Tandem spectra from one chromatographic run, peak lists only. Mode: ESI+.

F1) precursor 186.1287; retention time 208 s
163.1186 100
186.1264 37
181.1238 31
145.1130 20
178.9932 17
95.0881 15
167.1011 13
121.0972 12
163.0889 12
171.0959 12
125.0913 11
163.9391 11
164.1104 11
111.0428 10
181.0944 5
145.9166 3

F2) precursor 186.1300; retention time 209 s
186.1318 100
163.1119 67
181.1278 48
164.1242 39
145.0930 29
167.0627 28
182.1310 23
107.0518 21
183.9731 21
181.1074 20
139.0726 19
181.9342 18
105.0300 17
125.0665 15
127.1018 15
141.0871 15
144.9929 14
169.0900 11

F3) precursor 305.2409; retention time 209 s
305.2403 100
281.0194 28
303.2339 24
227.2032 20
260.1963 13
303.1447 12
281.0871 10
270.1811 9
196.9557 9
239.8521 7

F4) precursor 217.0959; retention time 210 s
215.0141 100
163.1151 58
105.0359 56
178.9999 49
135.0304 48
197.0131 25

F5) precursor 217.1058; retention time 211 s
105.0333 100
215.0324 18
195.0302 17
106.0239 16
205.0038 15
215.0042 10
203.0425 9
197.0193 6
160.9851 6
144.0953 4

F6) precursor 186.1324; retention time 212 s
186.1351 100
163.1151 65
181.1273 47
180.9941 30
163.0629 26
169.0882 25
170.0518 24
180.0299 24
151.1090 23
144.0002 22
181.9604 22
149.0701 21
167.0641 20
139.1066 19
125.0523 18
100.0361 15
145.1032 15
171.0904 15

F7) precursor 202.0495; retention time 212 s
202.0490 100
123.1124 11
105.0315 10
183.0938 8
179.9963 8
107.0710 6

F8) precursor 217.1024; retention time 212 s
105.0320 100
215.0248 45
201.1095 24
204.0544 23
115.9983 21
196.9512 21
198.1405 19
215.0054 19
193.9919 17
197.0223 15
160.9776 13
163.1025 12
106.0293 10
105.0555 8
105.0844 7

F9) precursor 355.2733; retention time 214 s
149.0606 100
353.2420 75
322.2385 65
297.1381 49
339.2926 45
301.9927 43
304.1913 38
353.3288 37
338.3103 36
165.1308 34
311.0989 33
233.0704 31

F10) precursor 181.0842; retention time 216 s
181.0825 100
177.9806 18
85.0626 17
97.9640 17
159.9458 17
84.0855 14
141.9664 14
130.9549 13
157.9705 13
113.9613 11

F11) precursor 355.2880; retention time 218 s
355.2844 100
353.2322 19
220.1502 18
313.1053 17
233.0801 15
289.2120 13
265.0928 11
158.1598 10
293.1744 8
177.0914 4

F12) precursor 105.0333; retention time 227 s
105.0321 100
105.0781 17
105.0124 16
105.2232 5

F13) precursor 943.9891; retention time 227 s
943.9996 100
568.9797 12
451.4581 10
497.0868 8
331.0024 8
233.0736 8
454.9174 8
312.9650 7
366.1498 7
631.1926 7
901.9897 7
930.0275 7
299.0243 6
364.9822 6
554.2186 6
702.9589 6
553.1812 5
235.1661 5

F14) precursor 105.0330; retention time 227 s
105.0316 100
104.7650 14
105.4291 9

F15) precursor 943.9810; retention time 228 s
259.9231 100
749.0399 95
537.2272 89
337.0862 84
508.5063 78
507.4905 71
664.3364 57
858.1044 57
898.6848 57
319.2071 56
441.0693 51
472.1319 51
640.7964 49
663.3187 49
512.0432 44
696.2191 44
459.1364 43
596.2762 37

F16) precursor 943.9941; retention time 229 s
943.9847 100
663.3666 14
804.9617 6
632.0233 6
377.9201 5
493.0945 5
932.0424 5
367.1690 5
940.9860 5
902.0333 4
549.0792 4
657.3492 4
464.8493 3
441.1195 3
713.3690 3
567.7568 3
613.4080 3
720.1304 2

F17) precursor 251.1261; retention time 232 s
247.0824 100
197.0114 46
111.1147 40
203.0618 35
235.1759 19

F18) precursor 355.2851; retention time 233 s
355.2841 100
262.1283 17
299.0276 14
234.0426 13
314.1597 13
222.0547 10
267.0681 9
221.0547 9
279.2179 4

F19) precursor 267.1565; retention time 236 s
267.1551 100
105.0288 22
214.9745 22
213.1336 18
233.1343 18
230.9673 16
251.0982 14
265.2408 14
190.1139 13
167.0364 12
265.1340 12
249.1518 12
95.0825 11
209.1223 11
263.0464 11
227.0315 8
161.0687 6
243.0466 5

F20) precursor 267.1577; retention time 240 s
215.0273 100
263.0468 75
125.0576 69
207.1437 68
148.0941 65
168.1029 64
183.1249 60
213.1113 60
263.0737 60
228.1528 55
251.2083 48
174.9951 44
253.0237 38
97.1078 32

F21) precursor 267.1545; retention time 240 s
267.1555 100
168.0555 15
165.1206 12
123.0836 12
220.9840 12
249.2261 12
105.0337 11
97.8720 10
221.1530 9
243.0773 9
127.0798 9
231.2176 9
231.1351 9
247.0902 8
137.0593 8
215.0260 7
248.2335 7
265.2494 7

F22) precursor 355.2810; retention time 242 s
355.2817 100
149.0558 26
334.2009 14
353.2680 14
287.1548 13
318.1458 13
234.0707 12
124.1142 11
329.2205 11
331.1547 10
249.2208 8
210.8459 6

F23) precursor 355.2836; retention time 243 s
355.2841 100
195.1002 21
309.0249 17
267.0413 16
173.1636 14
163.0617 13
233.0751 13
325.8599 12
353.2761 12
141.0770 11
222.0532 10
243.0448 9
303.1803 9
288.9208 6

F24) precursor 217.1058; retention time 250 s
105.0342 100
215.0183 49
181.1127 41
171.1078 39
199.1351 37
171.0566 36
212.2077 35
213.9739 29
173.0768 29
106.0538 9

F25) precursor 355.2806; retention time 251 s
355.2833 100
160.9904 18
315.0249 12
303.1768 11
343.2461 11
353.3687 11
313.2035 11
203.0070 10
338.2675 10
165.0991 10
313.0982 9
222.0583 9
334.6853 7
206.2068 7
109.0658 6
316.9802 5
336.3060 4
330.1961 3

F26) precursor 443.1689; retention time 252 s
233.0775 100
337.1095 10
355.0068 9
315.0970 8
203.0627 8
178.9989 7
235.0943 7
441.1509 7
234.0771 6
426.2025 6
243.8456 3

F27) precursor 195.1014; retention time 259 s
195.1002 100
194.1095 15

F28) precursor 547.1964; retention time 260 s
337.1048 100
338.1114 18
233.0774 17
338.0475 4

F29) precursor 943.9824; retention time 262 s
793.7106 100
273.1494 97
479.0656 81
523.0925 63
626.1155 63
389.9409 61
692.8513 59
316.0514 54
249.1029 53
819.5045 51
433.0358 49
663.3708 46
663.2062 42
762.2780 41
834.8254 41
939.8408 37
374.9903 32
629.0067 29

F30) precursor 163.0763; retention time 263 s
105.0351 100
107.2572 8
105.2406 6

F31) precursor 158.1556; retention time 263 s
158.1577 100
93.0613 14
153.0079 11
117.1069 9
141.0857 5

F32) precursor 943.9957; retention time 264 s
943.9996 100
337.0807 9
365.1180 9
371.0689 8
382.8597 8
337.1183 7
513.1346 6
663.2985 6
631.2410 5
556.2572 5
700.0561 5
854.1552 5
658.1615 4
591.0230 3
733.0958 3
369.2333 3
795.9858 2
658.9633 2

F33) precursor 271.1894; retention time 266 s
271.1864 100
229.2145 10
211.0965 8
211.1119 6
269.1389 6
194.1216 6
211.1921 5
269.1956 5
267.8424 3
169.0757 2

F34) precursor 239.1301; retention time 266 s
163.0795 100
197.1255 28
106.0409 27
163.0521 26
123.1136 24
214.9509 20
164.0772 19
218.9763 17
105.8814 5

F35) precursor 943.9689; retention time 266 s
943.9714 100
447.8676 10
287.0310 9
507.8716 9
273.1258 8
337.0822 8
607.2598 7
663.2628 7
561.0505 7
338.0890 6
511.2139 6
441.1331 6
761.8643 6
790.0145 6
633.2636 5
565.9320 5
635.2986 5
657.1750 5

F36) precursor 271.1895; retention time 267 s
210.9230 100
193.1622 79
155.0509 74
215.0300 71
249.0581 70
234.1945 66
256.1544 52
253.1443 44
247.0836 38
234.0755 34
211.1745 33

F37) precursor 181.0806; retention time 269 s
181.0811 100
157.9772 17
173.0455 17
137.0639 15
140.1120 15
165.0920 12
97.9896 5
135.1253 5

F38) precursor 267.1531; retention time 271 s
267.1543 100
249.1432 33
85.0969 17
245.0109 16
105.0283 15
207.0933 14
245.0674 14
167.1044 12
109.0556 12
221.2017 12
141.1230 12
261.0611 11
147.0860 11
231.1403 11
152.1535 11
215.0149 10
243.0313 8
265.2312 5

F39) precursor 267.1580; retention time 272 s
179.1728 100
209.1092 97
127.0812 89
197.0111 81
239.0219 79
193.0698 77
155.1024 72
95.0821 71
208.1166 67
265.1381 51
265.2009 35
263.0689 29

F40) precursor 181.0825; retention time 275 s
109.0793 100
157.9742 85
109.1054 83
172.9977 80
112.0064 78
84.9626 61
159.9549 56

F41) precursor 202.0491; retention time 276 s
202.0504 100
165.0989 24
180.0006 12
193.0395 12
105.0429 4

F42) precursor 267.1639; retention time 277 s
249.1575 100
136.0159 85
214.9924 78
251.1865 69
233.0538 68
246.0445 64
256.0673 47
251.2384 26
216.8593 19

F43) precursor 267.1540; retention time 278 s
267.1510 100
247.0878 46
179.1426 28
207.0730 25
209.0766 22
203.0576 21
167.1077 20
251.1949 20
263.1045 15
197.0107 14
265.2147 14
165.0835 8

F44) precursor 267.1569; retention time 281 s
267.1538 100
215.0219 29
249.1407 26
232.2161 23
81.0647 18
209.1862 17
201.0271 15
155.1093 15
169.0287 15
248.1212 15
159.1196 14
210.1152 14
245.0428 12
263.0739 11
163.0742 11
227.0123 7

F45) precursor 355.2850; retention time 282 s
355.2808 100
233.0439 26
217.1033 19
105.0293 18
198.0114 15
267.1687 13
332.1863 10
331.1852 8

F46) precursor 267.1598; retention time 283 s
249.1485 100
265.2422 98
249.1145 89
111.0785 80
249.0504 44
265.1441 42
85.0638 23

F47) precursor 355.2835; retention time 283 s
222.0553 100
285.0597 97
233.0677 78
213.0929 72
182.0447 71
196.9966 61
295.1103 61
235.0993 60
149.0648 36
163.0799 35

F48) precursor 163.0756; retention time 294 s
163.0757 100
105.0304 17

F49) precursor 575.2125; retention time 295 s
365.1342 100
337.1042 65
261.1069 27
366.1277 18
338.0963 10
233.0807 9
337.0521 9
365.0361 7
366.0888 5
149.0541 4
262.1158 4
227.0193 4
261.0685 4
262.0986 3

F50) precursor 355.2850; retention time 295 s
355.2846 100
105.0256 23
303.1637 21
240.0642 13
211.0463 12
163.0757 10
353.2641 10
267.0534 10
107.0755 9
315.0626 9
233.0806 9
305.1980 9
317.1181 8
209.0773 7

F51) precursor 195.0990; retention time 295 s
195.0983 100
190.9625 21
176.1472 18

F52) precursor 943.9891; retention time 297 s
943.9924 100
416.9747 14
354.9732 10
661.3578 10
365.1375 9
441.1002 9
570.2537 9
495.0155 8
203.1115 8
569.0873 8
636.3326 8
389.0335 7
456.0481 7
627.1106 7
597.0031 6
773.4825 6
743.1642 4
929.0452 3

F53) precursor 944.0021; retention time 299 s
943.9940 100
625.2537 7
211.1061 7
368.0277 7
906.8506 6
531.2277 5
636.9315 5
602.9764 5
924.8417 5
632.0562 4
417.1183 3
659.0146 3
337.0674 3
471.9135 2

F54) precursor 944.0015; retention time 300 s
943.9952 100
241.0945 15
233.0876 14
201.0019 12
373.2321 11
425.0896 11
633.3239 9
640.9995 9
819.0869 9
240.8415 8
414.1763 7
452.9309 6
285.0702 6
464.1489 6
487.0782 6
678.9786 5
771.4164 5
543.1590 4

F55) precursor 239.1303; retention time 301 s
163.0778 100
123.1158 26
106.0318 24
75.8928 23
146.0494 11

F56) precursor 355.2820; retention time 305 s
355.2808 100
181.0824 12
105.0322 11
182.9767 11
231.1084 10
353.0900 10
331.2988 9
326.1876 9
353.2188 9
353.2675 6

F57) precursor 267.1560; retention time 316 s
267.1524 100
95.0475 30
218.9619 19
202.9662 18
249.1389 17
265.1757 12
154.1755 8
219.8966 6
251.2112 5

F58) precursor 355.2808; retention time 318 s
233.0737 100
336.2174 88
331.3227 80
245.1909 57
353.2440 52
326.0239 38

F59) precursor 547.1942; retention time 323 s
337.1058 100
338.1081 16
233.0775 13
332.1118 4
234.0918 3

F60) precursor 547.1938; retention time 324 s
337.1039 100
338.1046 21
233.0773 12
337.0359 9
339.1175 6
338.0509 5

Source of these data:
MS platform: maXis
Run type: blank
Method: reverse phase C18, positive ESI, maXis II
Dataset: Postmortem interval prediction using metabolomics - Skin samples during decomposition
